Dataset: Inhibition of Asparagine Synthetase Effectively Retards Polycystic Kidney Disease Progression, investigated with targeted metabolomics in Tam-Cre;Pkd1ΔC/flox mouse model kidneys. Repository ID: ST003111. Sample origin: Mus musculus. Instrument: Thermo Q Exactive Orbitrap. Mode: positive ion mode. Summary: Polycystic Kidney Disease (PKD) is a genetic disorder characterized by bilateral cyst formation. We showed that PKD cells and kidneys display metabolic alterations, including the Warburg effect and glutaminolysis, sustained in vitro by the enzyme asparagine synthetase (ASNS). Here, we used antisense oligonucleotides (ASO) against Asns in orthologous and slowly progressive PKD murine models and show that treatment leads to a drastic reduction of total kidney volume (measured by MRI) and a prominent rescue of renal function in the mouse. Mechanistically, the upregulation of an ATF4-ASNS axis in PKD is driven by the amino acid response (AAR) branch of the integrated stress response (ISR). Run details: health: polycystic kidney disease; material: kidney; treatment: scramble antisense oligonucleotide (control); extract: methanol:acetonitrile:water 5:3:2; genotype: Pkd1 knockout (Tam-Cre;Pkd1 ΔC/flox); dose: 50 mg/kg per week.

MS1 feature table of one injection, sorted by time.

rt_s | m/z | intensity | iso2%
124 | 124.087 | 4.1e5 | -
124 | 330.675 | 2.8e5 | -
124 | 551.331 | 2.0e5 | -
124 | 155.107 | 1.5e5 | -
124 | 131.094 | 1.4e5 | -
124 | 199.169 | 1.3e5 | -
124 | 225.196 | 1.0e5 | -
124 | 184.073 | 9.1e4 | -
124 | 181.159 | 8.7e4 | -
124 | 786.655 | 6.2e4 | -
124 | 551.832 | 5.6e4 | -
124 | 271.190 | 5.3e4 | -
124 | 290.284 | 3.1e5 | -
124 | 211.133 | 2.7e5 | -
124 | 149.023 | 1.9e5 | -
124 | 537.817 | 1.9e5 | -
124 | 806.530 | 1.4e5 | -
124 | 223.097 | 9.5e4 | -
124 | 155.143 | 9.4e4 | -
124 | 676.419 | 6.7e4 | -
124 | 214.253 | 5.4e5 | -
124 | 316.660 | 3.7e5 | -
124 | 136.022 | 1.9e5 | -
124 | 678.414 | 1.5e5 | -
124 | 357.301 | 8.8e4 | -
124 | 815.636 | 6.5e4 | -
124 | 143.034 | 5.2e4 | -
124 | 296.146 | 1.3e6 | -
124 | 446.327 | 5.5e5 | -
124 | 270.316 | 3.2e5 | -
124 | 111.092 | 3.1e5 | -
124 | 87.092 | 2.8e5 | -
124 | 128.118 | 2.8e5 | -
124 | 342.780 | 2.0e5 | -
124 | 523.300 | 2.0e5 | -
124 | 112.087 | 1.7e5 | -
124 | 318.279 | 1.5e5 | -
124 | 317.660 | 1.5e5 | -
124 | 340.258 | 1.2e5 | -
124 | 275.633 | 1.2e5 | -
124 | 306.152 | 1.1e5 | -
124 | 313.321 | 1.0e5 | -
124 | 320.168 | 9.4e4 | -
124 | 704.486 | 8.2e4 | -
124 | 261.110 | 6.8e4 | -
124 | 128.107 | 6.4e4 | -
125 | 416.337 | 1.6e6 | -
125 | 422.327 | 1.2e6 | -
125 | 537.315 | 3.0e5 | -
125 | 180.138 | 2.9e5 | -
125 | 143.143 | 2.7e5 | -
125 | 500.379 | 1.7e5 | -
125 | 796.621 | 1.6e5 | -
125 | 331.177 | 1.5e5 | -
125 | 105.091 | 1.1e5 | -
125 | 161.154 | 9.6e4 | -
125 | 349.329 | 9.5e4 | -
125 | 223.169 | 9.4e4 | -
125 | 178.991 | 7.2e4 | -
125 | 242.175 | 6.2e4 | -
125 | 858.601 | 6.2e4 | -
125 | 92.286 | 6.0e4 | -
125 | 89.619 | 8.3e5 | -
125 | 69.070 | 8.2e5 | -
125 | 272.222 | 1.9e5 | -
125 | 211.169 | 1.8e5 | -
125 | 193.159 | 1.8e5 | -
125 | 540.366 | 1.5e5 | -
125 | 692.430 | 1.1e5 | -
125 | 87.081 | 9.1e4 | -
125 | 175.148 | 8.9e4 | -
125 | 152.071 | 8.1e4 | -
125 | 98.071 | 7.5e4 | -
125 | 442.748 | 7.1e4 | -
125 | 572.371 | 7.0e4 | -
125 | 109.524 | 5.4e4 | -
125 | 482.324 | 1.6e6 | 5
125 | 250.178 | 4.5e5 | -
125 | 284.295 | 1.4e5 | -
125 | 157.122 | 5.4e4 | -
126 | 822.630 | 8.2e4 | -
126 | 125.071 | 6.3e4 | -
126 | 163.991 | 5.5e4 | -
126 | 213.146 | 1.6e6 | -
126 | 272.258 | 1.0e6 | -
126 | 240.269 | 6.1e5 | -
126 | 191.164 | 5.7e5 | -
126 | 255.159 | 3.1e5 | -
126 | 338.261 | 2.9e5 | -
126 | 421.265 | 1.2e5 | -
126 | 133.101 | 6.9e4 | -
126 | 404.207 | 1.0e6 | -
126 | 223.064 | 6.0e5 | -
126 | 409.162 | 4.5e5 | -
126 | 302.284 | 3.6e5 | -
126 | 466.222 | 1.7e5 | -
126 | 221.074 | 1.2e5 | -
126 | 100.039 | 9.7e4 | -
126 | 224.989 | 6.2e4 | -
126 | 442.353 | 1.4e6 | -
126 | 91.055 | 9.2e5 | -
126 | 302.306 | 3.7e5 | -
126 | 305.312 | 3.3e5 | -
126 | 134.097 | 1.9e5 | -
126 | 282.153 | 1.5e5 | -
126 | 397.324 | 1.3e5 | -
126 | 121.065 | 8.8e4 | -
126 | 274.201 | 8.5e4 | -
127 | 76.075 | 1.3e6 | -
127 | 328.137 | 8.5e5 | -
127 | 305.291 | 7.5e5 | -
127 | 212.237 | 5.6e5 | -
127 | 746.607 | 4.8e5 | -
127 | 409.724 | 4.3e5 | -
127 | 76.326 | 3.2e5 | -
127 | 76.075 | 2.8e5 | -
127 | 151.075 | 2.8e5 | -
127 | 759.638 | 1.7e5 | -
127 | 623.387 | 1.6e5 | -
127 | 109.065 | 1.5e5 | -
127 | 199.181 | 1.5e5 | -
127 | 177.164 | 1.5e5 | -
127 | 778.537 | 1.3e5 | -
127 | 153.127 | 9.0e4 | -
127 | 135.080 | 8.3e4 | -
127 | 355.278 | 8.3e4 | -
127 | 89.619 | 1.2e6 | -
127 | 353.230 | 1.1e6 | -
127 | 724.528 | 1.1e6 | -
127 | 768.589 | 1.0e6 | 12
127 | 756.554 | 9.9e5 | -
127 | 834.601 | 9.4e5 | -
127 | 295.227 | 8.2e5 | -
127 | 780.554 | 7.9e5 | -
127 | 206.067 | 7.4e5 | -
127 | 814.575 | 6.8e5 | -
127 | 750.544 | 6.7e5 | -
127 | 89.731 | 5.6e5 | -
127 | 313.238 | 5.3e5 | -
127 | 748.528 | 5.3e5 | -
127 | 790.573 | 5.3e5 | -
127 | 472.342 | 5.2e5 | -
127 | 820.622 | 4.7e5 | -
127 | 752.560 | 4.6e5 | 23
127 | 716.523 | 4.4e5 | -
127 | 744.590 | 4.4e5 | -
127 | 279.093 | 4.2e5 | -
127 | 811.669 | 4.0e5 | -
127 | 758.571 | 3.9e5 | -
127 | 730.539 | 3.5e5 | -
127 | 622.408 | 3.1e5 | -
127 | 579.361 | 2.4e5 | -
127 | 84.510 | 2.4e5 | -
127 | 303.174 | 2.3e5 | -
127 | 544.339 | 2.2e5 | -
127 | 720.591 | 2.1e5 | -
127 | 338.342 | 2.1e5 | -
127 | 813.685 | 2.0e5 | -
127 | 151.112 | 2.0e5 | -
127 | 90.067 | 1.9e5 | -
127 | 193.122 | 1.7e5 | -
127 | 86.953 | 1.6e5 | -
127 | 815.700 | 1.5e5 | -
127 | 720.554 | 1.5e5 | -
127 | 740.559 | 1.5e5 | -
127 | 358.277 | 1.5e5 | -
127 | 718.575 | 1.4e5 | -
127 | 601.374 | 1.3e5 | -
127 | 822.565 | 1.3e5 | -
127 | 785.653 | 1.2e5 | -
127 | 774.542 | 1.1e5 | -
127 | 797.625 | 1.1e5 | -
127 | 746.570 | 1.1e5 | -
127 | 283.191 | 9.7e4 | -
127 | 84.621 | 9.4e4 | -
127 | 134.095 | 9.2e4 | -
127 | 90.179 | 9.1e4 | -
127 | 754.538 | 8.1e4 | -
127 | 162.076 | 7.4e4 | -
127 | 201.644 | 7.0e4 | -
127 | 581.365 | 6.7e4 | -
127 | 608.392 | 6.5e4 | -
127 | 816.591 | 9.9e5 | -
127 | 742.539 | 4.9e5 | -
127 | 557.348 | 3.7e5 | -
127 | 87.401 | 1.9e5 | -
127 | 84.948 | 1.9e5 | -
127 | 345.227 | 1.9e5 | -
127 | 559.825 | 1.8e5 | -
127 | 81.619 | 1.8e5 | -
127 | 351.785 | 1.8e5 | -
127 | 242.284 | 1.8e5 | -
127 | 854.570 | 1.6e5 | -
127 | 578.354 | 1.5e5 | -
127 | 343.332 | 1.4e5 | -
127 | 85.059 | 1.2e5 | -
127 | 209.154 | 1.2e5 | -
127 | 89.842 | 1.1e5 | -
127 | 809.654 | 1.1e5 | -
127 | 87.838 | 9.8e4 | -
